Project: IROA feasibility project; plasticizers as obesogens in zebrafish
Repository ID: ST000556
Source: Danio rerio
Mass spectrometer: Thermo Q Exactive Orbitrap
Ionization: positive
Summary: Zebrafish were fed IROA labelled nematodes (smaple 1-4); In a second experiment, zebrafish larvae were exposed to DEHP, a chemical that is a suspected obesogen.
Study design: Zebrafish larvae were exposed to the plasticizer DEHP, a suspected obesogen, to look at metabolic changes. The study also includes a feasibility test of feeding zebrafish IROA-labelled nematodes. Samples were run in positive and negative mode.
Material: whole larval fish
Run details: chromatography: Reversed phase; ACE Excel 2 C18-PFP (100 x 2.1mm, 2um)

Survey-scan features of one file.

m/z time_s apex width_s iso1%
90.507 667 6.2e4 3 -
73.532 667 5.9e4 7 -
253.142 667 3.9e4 3 -
199.169 667 7.7e4 3 -
616.460 667 6.3e4 5 -
197.153 667 5.2e4 4 17
169.159 668 8.2e4 3 -
181.086 668 8.1e4 3 -
215.163 668 8.0e4 2 -
83.517 668 6.0e4 13 -
271.190 668 4.4e4 6 -
151.148 668 9.1e4 2 17
237.145 668 6.3e4 4 -
88.023 668 1.6e5 12 -
135.080 668 4.0e4 2 -
102.006 669 8.1e4 11 -
253.081 669 1.4e5 2 16
209.092 669 7.9e4 2 -
311.146 670 1.2e5 3 14
181.041 670 2.1e5 2 20
89.507 670 1.2e5 5 -
169.533 670 8.6e4 2 22
224.063 670 7.3e4 3 -
225.059 670 4.6e4 3 -
160.527 670 8.3e4 3 25
157.122 670 6.3e4 8 -
277.178 670 3.8e4 3 -
88.076 671 1.8e5 276 -
318.130 671 2.8e5 2 16
171.138 671 8.4e4 4 13
178.035 671 9.9e4 3 -
312.141 671 6.7e4 3 -
179.070 671 5.7e4 2 -
149.521 671 4.9e4 3 -
160.034 671 4.6e4 3 -
136.075 671 4.3e4 3 -
293.171 672 1.1e5 3 18
341.157 672 6.5e4 3 18
271.189 672 5.0e4 3 -
369.189 672 8.8e4 3 23
90.506 672 5.9e4 2 -
89.507 673 1.3e5 2 -
301.200 673 4.4e4 3 -
183.137 673 4.0e4 14 -
155.106 674 1.4e5 4 11
89.507 676 1.2e5 5 -
82.022 676 1.5e5 13 -
168.085 676 7.3e4 3 19
237.146 676 3.0e5 3 12
197.153 676 1.6e5 3 13
215.163 677 3.1e5 3 14
195.174 677 4.8e4 3 -
293.136 678 4.4e4 4 -
149.521 678 4.0e4 3 -
178.035 678 8.9e4 3 -
312.141 678 5.4e4 2 14
201.112 678 5.1e4 4 -
244.226 678 4.4e4 3 -
102.061 679 7.5e4 9 -
90.549 679 4.8e4 7 -
307.150 680 3.9e4 5 -
166.097 680 2.4e5 83 9
89.507 680 1.2e5 3 -
88.023 681 1.4e5 4 -
73.532 681 5.2e4 5 -
141.127 681 4.1e4 6 -
266.152 681 7.8e4 11 -
281.171 681 7.3e4 5 13
251.181 682 1.6e5 11 -
169.122 682 7.9e4 4 14
83.517 682 5.7e4 6 -
102.007 682 7.8e4 8 -
268.187 682 6.3e4 11 -
356.280 682 4.9e4 2 -
82.022 683 1.4e5 13 -
90.507 683 5.9e4 4 -
90.548 684 5.3e4 3 -
73.532 684 5.1e4 3 -
99.014 684 4.0e4 4 -
89.507 684 1.2e5 3 -
205.179 684 9.1e4 2 -
215.163 684 7.1e4 2 -
369.189 684 7.0e4 2 26
273.253 684 6.6e4 1 -
331.248 684 6.2e4 3 22
353.229 685 5.5e4 1 -
163.093 685 4.5e4 1 -
193.158 685 3.9e4 12 -
211.169 685 4.7e4 10 -
225.195 685 2.8e5 2 14
181.122 685 1.1e5 3 -
145.530 685 3.2e5 3 -
289.049 685 1.5e5 3 8
345.112 685 1.3e5 3 -
386.138 685 9.8e4 3 -
186.054 685 9.1e4 2 -
862.346 685 6.5e4 1 -
878.308 685 5.7e4 1 63
156.030 685 5.2e4 2 -
304.094 685 5.0e4 2 -
591.199 685 4.0e4 2 -
597.216 685 2.5e5 2 29
223.096 685 2.2e5 2 19
77.038 685 2.0e5 2 -
144.048 685 1.7e5 2 -
569.218 685 1.4e5 2 -
148.076 685 1.4e5 2 -
249.563 685 1.3e5 2 -
834.347 685 1.0e5 2 54
151.533 685 1.0e5 3 -
257.081 685 8.9e4 2 -
330.076 685 8.7e4 2 -
79.053 685 8.1e4 2 -
856.326 685 6.7e4 1 25
157.553 685 6.4e4 2 -
147.025 685 6.3e4 3 -
135.557 685 5.7e4 3 -
881.825 685 4.6e4 1 -
152.552 686 2.4e5 3 16
185.060 686 2.0e5 2 33
192.065 686 1.9e5 2 -
190.086 686 1.6e5 2 -
333.582 686 1.6e5 2 46
361.613 686 1.3e5 1 -
884.329 686 9.8e4 1 49
104.062 686 9.4e4 2 -
79.054 686 8.8e4 2 -
389.645 686 7.2e4 1 -
156.071 686 6.7e4 2 -
142.525 686 6.6e4 1 -
121.077 686 6.2e4 3 -
167.143 686 6.1e4 2 -
205.573 686 6.1e4 1 -
121.065 686 5.2e4 1 -
311.196 686 4.9e4 2 -
166.293 686 4.6e4 1 -
550.241 686 3.9e4 1 -
261.031 686 3.9e4 2 -
107.049 686 2.7e5 2 -
123.033 686 2.1e5 2 -
232.058 686 2.0e5 2 -
144.564 686 1.9e5 3 -
141.044 686 1.8e5 3 -
91.054 686 1.8e5 2 -
133.520 686 9.9e4 2 -
124.515 686 9.3e4 2 -
98.096 686 6.8e4 2 -
132.540 686 5.4e4 2 -
413.101 686 4.7e4 2 -
369.111 686 4.6e4 1 -
245.060 686 3.9e4 3 -
119.073 686 3.9e4 1 -
97.076 686 1.0e5 136 -
74.023 686 5.4e4 1 -
469.162 686 4.4e4 1 -
89.507 686 1.2e5 3 -
84.057 686 6.5e4 2 -
614.246 686 2.1e5 2 38
636.224 686 7.5e4 1 -
311.182 686 4.1e4 3 -
118.065 687 2.1e5 4 7
171.137 687 1.0e5 4 -
592.262 687 5.7e4 1 -
299.185 687 5.1e4 2 -
409.152 687 4.5e4 1 -
153.127 687 4.3e4 2 -
226.559 687 2.1e5 2 25
248.555 687 2.0e5 1 -
204.565 687 7.8e4 1 -
608.224 687 5.0e4 1 -
102.062 687 4.3e4 2 -
187.087 687 2.2e5 2 -
343.106 687 1.7e5 2 18
339.176 687 1.2e5 2 10
317.196 687 1.2e5 2 -
349.112 687 7.9e4 4 -
185.627 687 5.6e4 180 -
675.239 687 5.1e4 1 -
334.221 687 3.8e4 2 -
631.276 687 2.5e5 2 34
142.539 687 2.3e5 2 -
653.257 687 1.8e5 2 41
271.068 687 9.7e4 2 -
74.024 687 6.0e4 2 -
261.159 687 5.0e4 2 -
337.193 687 4.6e4 2 -
102.008 687 4.2e4 1 -
142.065 687 4.0e4 1 -
132.081 688 2.6e5 2 11
328.060 688 2.0e5 2 15
268.060 688 1.5e5 2 24
117.057 688 1.4e5 2 13
144.081 688 1.3e5 3 -
304.140 688 6.6e4 2 -
224.070 688 6.1e4 2 -
261.086 688 5.8e4 2 -
609.291 688 4.6e4 2 23
115.054 688 4.5e4 2 -
137.096 688 4.3e4 3 -
389.102 688 4.0e4 2 -
